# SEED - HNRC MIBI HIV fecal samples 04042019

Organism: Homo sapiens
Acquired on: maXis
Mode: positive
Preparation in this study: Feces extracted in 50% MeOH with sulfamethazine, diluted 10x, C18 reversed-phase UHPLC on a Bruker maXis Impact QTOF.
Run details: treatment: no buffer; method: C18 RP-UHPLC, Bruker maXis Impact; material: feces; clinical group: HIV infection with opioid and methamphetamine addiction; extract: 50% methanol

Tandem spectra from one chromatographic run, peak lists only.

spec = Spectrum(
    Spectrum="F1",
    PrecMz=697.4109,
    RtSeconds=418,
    peaks=[(697.415, 100), (553.539, 4), (639.408, 2), (640.415, 2), (552.533, 2)]
)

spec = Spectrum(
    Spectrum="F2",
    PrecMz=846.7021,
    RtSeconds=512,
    peaks=[(666.639, 100), (684.649, 76), (282.278, 60), (667.639, 48), (685.651, 31), (648.626, 20), (300.288, 18), (668.648, 16), (686.660, 12), (264.270, 11)]
)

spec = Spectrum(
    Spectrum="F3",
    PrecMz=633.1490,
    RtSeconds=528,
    peaks=[(633.149, 100), (357.065, 6), (355.069, 4), (223.062, 4), (225.056, 2), (356.072, 2), (358.071, 2), (224.061, 2), (286.006, 2), (281.050, 2)]
)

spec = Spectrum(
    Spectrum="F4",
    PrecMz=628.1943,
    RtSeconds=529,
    peaks=[(355.069, 100), (223.062, 47), (356.067, 38), (299.059, 33), (285.006, 30), (281.049, 27), (371.098, 23), (225.042, 20), (357.067, 18), (341.017, 17)]
)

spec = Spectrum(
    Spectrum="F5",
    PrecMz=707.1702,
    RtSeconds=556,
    peaks=[(707.169, 100), (357.067, 3), (356.072, 3), (355.066, 3), (371.101, 2), (184.890, 2), (299.068, 2), (184.071, 2), (341.017, 1), (285.016, 1)]
)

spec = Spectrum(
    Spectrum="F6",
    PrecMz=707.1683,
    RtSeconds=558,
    peaks=[(707.168, 100), (357.068, 3), (184.073, 3), (286.009, 2), (355.072, 2), (373.100, 1), (358.067, 1), (239.093, 1), (223.063, 1), (431.078, 1)]
)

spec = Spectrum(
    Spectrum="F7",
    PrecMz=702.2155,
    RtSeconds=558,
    peaks=[(355.065, 100), (299.061, 55), (223.065, 53), (356.068, 50), (371.101, 42), (281.047, 36), (341.013, 33), (285.009, 33), (359.029, 31), (357.068, 28)]
)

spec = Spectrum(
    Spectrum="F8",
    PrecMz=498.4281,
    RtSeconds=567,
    peaks=[(498.431, 100), (232.130, 26), (184.887, 12), (233.129, 5)]
)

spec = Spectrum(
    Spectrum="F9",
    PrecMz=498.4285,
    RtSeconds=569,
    peaks=[(498.430, 100), (232.131, 18), (184.887, 13), (233.141, 4), (284.815, 4)]
)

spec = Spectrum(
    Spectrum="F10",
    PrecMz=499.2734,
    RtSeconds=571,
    peaks=[(499.272, 100), (232.132, 11), (184.887, 6), (80.946, 4), (233.133, 4), (252.874, 3), (332.099, 3)]
)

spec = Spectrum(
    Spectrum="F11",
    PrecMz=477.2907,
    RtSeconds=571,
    peaks=[(253.040, 100), (309.103, 56), (365.167, 36), (310.108, 16), (254.045, 15), (147.115, 11), (184.887, 10), (461.260, 10), (366.174, 10), (242.851, 4)]
)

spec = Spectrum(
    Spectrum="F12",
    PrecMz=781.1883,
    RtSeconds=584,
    peaks=[(781.188, 100), (355.071, 4), (356.071, 4), (357.072, 3), (299.059, 2), (358.061, 2), (266.995, 2), (371.093, 2), (281.048, 1), (223.061, 1)]
)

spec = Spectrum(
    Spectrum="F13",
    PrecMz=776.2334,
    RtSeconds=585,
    peaks=[(355.072, 100), (371.100, 74), (281.049, 49), (359.026, 43), (356.065, 40), (223.060, 39), (299.060, 38), (331.220, 36), (429.331, 35), (341.014, 26)]
)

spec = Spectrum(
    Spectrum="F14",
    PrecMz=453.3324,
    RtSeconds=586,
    peaks=[(187.034, 100), (453.332, 12), (188.038, 12), (184.887, 5)]
)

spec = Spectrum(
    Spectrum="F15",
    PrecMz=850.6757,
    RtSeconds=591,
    peaks=[(850.675, 100), (685.658, 1)]
)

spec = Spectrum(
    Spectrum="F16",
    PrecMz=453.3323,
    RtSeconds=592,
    peaks=[(187.034, 100), (453.328, 13), (188.036, 11)]
)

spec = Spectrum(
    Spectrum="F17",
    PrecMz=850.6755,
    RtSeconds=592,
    peaks=[(850.676, 100), (848.567, 1), (649.460, 1)]
)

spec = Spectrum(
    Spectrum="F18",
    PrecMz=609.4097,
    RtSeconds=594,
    peaks=[(609.410, 100), (355.067, 5)]
)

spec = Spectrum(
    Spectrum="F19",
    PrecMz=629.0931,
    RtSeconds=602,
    peaks=[(629.091, 100), (627.409, 5), (626.402, 4), (443.340, 4)]
)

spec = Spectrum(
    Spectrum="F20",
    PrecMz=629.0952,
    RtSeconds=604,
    peaks=[(629.093, 100), (626.387, 3), (443.356, 3), (625.401, 3), (356.063, 3)]
)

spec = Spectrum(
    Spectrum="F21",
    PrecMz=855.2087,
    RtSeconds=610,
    peaks=[(855.207, 100), (355.066, 15), (356.069, 14), (851.684, 12), (357.075, 11), (341.016, 8), (852.689, 8), (285.009, 7), (373.103, 6), (359.025, 6)]
)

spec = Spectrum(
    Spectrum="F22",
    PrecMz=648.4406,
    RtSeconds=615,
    peaks=[(648.441, 100), (630.614, 4), (438.279, 2), (389.264, 2), (80.945, 1), (284.300, 1), (617.445, 1), (457.363, 1)]
)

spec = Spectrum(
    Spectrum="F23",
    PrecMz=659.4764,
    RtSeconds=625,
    peaks=[(601.515, 100), (602.519, 47), (80.946, 10), (603.520, 10), (380.248, 7), (496.329, 7), (409.261, 5), (496.830, 5), (438.284, 4)]
)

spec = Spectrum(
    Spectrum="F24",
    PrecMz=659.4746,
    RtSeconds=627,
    peaks=[(601.515, 100), (602.518, 47), (80.946, 23), (438.284, 11), (603.521, 10), (447.293, 8), (82.942, 6), (467.305, 6), (319.263, 5), (467.803, 4)]
)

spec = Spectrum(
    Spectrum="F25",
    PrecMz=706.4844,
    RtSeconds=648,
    peaks=[(706.485, 100), (687.475, 2)]
)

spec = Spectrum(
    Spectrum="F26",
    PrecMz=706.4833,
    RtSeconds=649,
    peaks=[(706.482, 100), (703.430, 2), (703.581, 2), (226.946, 2), (703.969, 1), (704.467, 1), (467.313, 1)]
)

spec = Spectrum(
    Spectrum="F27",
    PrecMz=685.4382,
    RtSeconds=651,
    peaks=[(685.436, 100), (282.280, 4), (666.635, 3), (264.264, 2), (216.919, 2), (403.293, 2), (226.950, 2), (562.519, 2), (563.524, 1)]
)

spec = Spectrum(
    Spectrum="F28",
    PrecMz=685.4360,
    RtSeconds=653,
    peaks=[(685.436, 100)]
)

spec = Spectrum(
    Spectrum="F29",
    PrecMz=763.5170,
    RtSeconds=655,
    peaks=[(101.069, 100), (706.486, 18), (706.149, 14), (226.952, 8), (706.625, 8), (706.808, 7), (707.155, 5), (744.241, 4), (162.903, 4)]
)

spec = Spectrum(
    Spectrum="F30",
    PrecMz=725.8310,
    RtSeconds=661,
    peaks=[(725.829, 100), (685.436, 56), (686.437, 26), (687.441, 7), (670.616, 7), (216.921, 5), (722.220, 4), (226.949, 4)]
)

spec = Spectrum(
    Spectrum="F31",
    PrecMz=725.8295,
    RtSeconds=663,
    peaks=[(725.831, 100), (685.437, 26), (686.440, 15), (670.610, 7), (226.950, 6), (687.443, 3), (216.916, 3), (722.724, 2), (583.402, 2), (671.608, 2)]
)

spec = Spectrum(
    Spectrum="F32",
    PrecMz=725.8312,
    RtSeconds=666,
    peaks=[(725.831, 100), (685.438, 10), (686.437, 5), (226.949, 3), (687.448, 2), (722.487, 2), (216.918, 2), (670.620, 1), (496.329, 1), (80.944, 1)]
)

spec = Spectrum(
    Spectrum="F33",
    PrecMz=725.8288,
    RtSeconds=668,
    peaks=[(725.830, 100), (685.433, 12), (686.445, 6), (226.950, 2), (158.962, 2), (216.920, 2), (90.976, 1), (723.596, 1), (352.902, 1), (200.950, 1)]
)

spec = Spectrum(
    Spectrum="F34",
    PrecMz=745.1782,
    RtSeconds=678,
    peaks=[(745.178, 100), (559.519, 5), (226.949, 4), (743.531, 3), (216.924, 3), (741.515, 2), (218.923, 2), (158.962, 2)]
)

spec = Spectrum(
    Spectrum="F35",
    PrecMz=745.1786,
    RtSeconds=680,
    peaks=[(745.177, 100), (559.514, 3), (158.961, 3), (560.518, 2), (726.187, 2), (200.949, 1), (216.916, 1)]
)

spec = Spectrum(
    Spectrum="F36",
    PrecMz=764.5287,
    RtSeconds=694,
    peaks=[(764.529, 100), (226.950, 6), (438.291, 3)]
)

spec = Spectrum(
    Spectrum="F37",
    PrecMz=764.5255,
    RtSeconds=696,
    peaks=[(764.525, 100), (762.250, 2), (745.182, 2), (101.069, 2), (761.595, 2), (762.507, 2), (158.960, 2), (761.711, 2)]
)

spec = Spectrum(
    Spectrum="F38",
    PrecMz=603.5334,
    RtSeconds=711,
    peaks=[(603.533, 100), (319.258, 11), (601.397, 3)]
)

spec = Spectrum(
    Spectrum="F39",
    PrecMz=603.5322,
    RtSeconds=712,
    peaks=[(603.531, 100), (319.261, 12)]
)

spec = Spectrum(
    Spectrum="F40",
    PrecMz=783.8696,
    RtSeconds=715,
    peaks=[(783.875, 100), (765.995, 3), (467.303, 3), (216.926, 3), (226.946, 2)]
)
